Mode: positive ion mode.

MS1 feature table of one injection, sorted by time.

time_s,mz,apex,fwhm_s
987,479.435,1.4e1,3
987,149.024,1.1e1,6
988,576.552,5.9e1,6
988,638.671,4.5e1,6
988,357.265,3.3e1,5
988,750.531,2.2e1,6
988,733.597,2.0e1,3
988,105.960,1.4e1,6
988,182.195,4.6e1,5
988,673.650,2.8e1,5
989,631.604,4.1e1,5
989,523.511,3.1e1,7
989,772.654,1.5e1,11
989,111.519,9.6e0,3
989,646.626,6.3e1,8
989,616.577,6.1e1,3
989,629.582,4.2e1,4
989,145.955,1.2e1,5
989,543.582,1.2e1,3
990,653.641,4.1e1,4
990,600.564,3.1e1,4
990,716.691,2.5e1,4
990,541.555,2.1e1,4
990,701.557,2.0e1,2
990,136.028,1.6e1,4
990,495.469,1.6e1,5
990,621.614,4.9e1,4
990,644.618,4.6e1,5
990,643.584,4.0e1,15
990,705.544,3.2e1,3
990,710.667,2.8e1,4
990,529.430,2.1e1,3
991,635.636,4.6e1,3
991,583.603,3.3e1,8
991,273.166,2.0e1,4
991,379.304,1.3e1,6
991,690.696,5.1e1,4
991,658.617,4.8e1,4
991,522.503,3.8e1,4
991,670.627,3.6e1,9
991,139.991,2.3e1,3
991,492.453,2.0e1,6
991,504.462,1.6e1,4
992,610.199,4.9e1,10
992,642.606,4.3e1,3
992,406.341,4.3e1,8
992,677.669,3.6e1,4
992,698.650,3.3e1,5
992,613.539,3.0e1,4
992,734.723,2.8e1,3
992,217.111,2.5e1,5
992,424.360,1.8e1,4
992,621.607,5.8e1,3
992,651.641,4.3e1,2
992,627.556,3.4e1,7
992,537.528,3.2e1,8
992,498.513,3.1e1,6
992,523.501,3.0e1,5
992,639.564,2.7e1,3
992,261.134,1.1e1,5
992,766.715,1.0e1,5
993,605.580,6.1e1,13
993,630.595,5.4e1,17
993,563.531,4.3e1,6
993,560.508,3.7e1,6
993,452.416,1.4e1,4
993,607.595,5.7e1,13
993,539.535,3.7e1,8
993,510.510,2.7e1,6
993,712.675,2.4e1,9
993,743.653,2.1e1,4
993,136.026,1.4e1,3
993,141.000,1.3e1,4
994,338.343,5.1e1,5
994,702.674,4.7e1,5
994,570.596,3.1e1,4
994,627.570,2.9e1,8
994,100.511,1.6e1,5
994,610.185,4.9e1,7
994,674.654,4.8e1,12
994,525.524,2.8e1,3
994,687.652,2.6e1,4
994,663.460,2.3e1,6
994,449.379,1.7e1,4
995,660.647,6.0e1,6
995,609.605,5.7e1,17
995,615.558,4.3e1,8
995,532.484,3.0e1,5
995,103.959,3.2e1,24
995,714.670,3.2e1,4
995,716.702,3.1e1,6
995,112.092,1.3e1,6
995,516.449,1.0e1,3
996,576.556,5.9e1,6
996,551.541,4.3e1,7
996,663.657,4.2e1,3
996,575.523,3.9e1,7
996,651.665,3.3e1,3
996,698.661,3.0e1,6
996,545.487,2.5e1,3
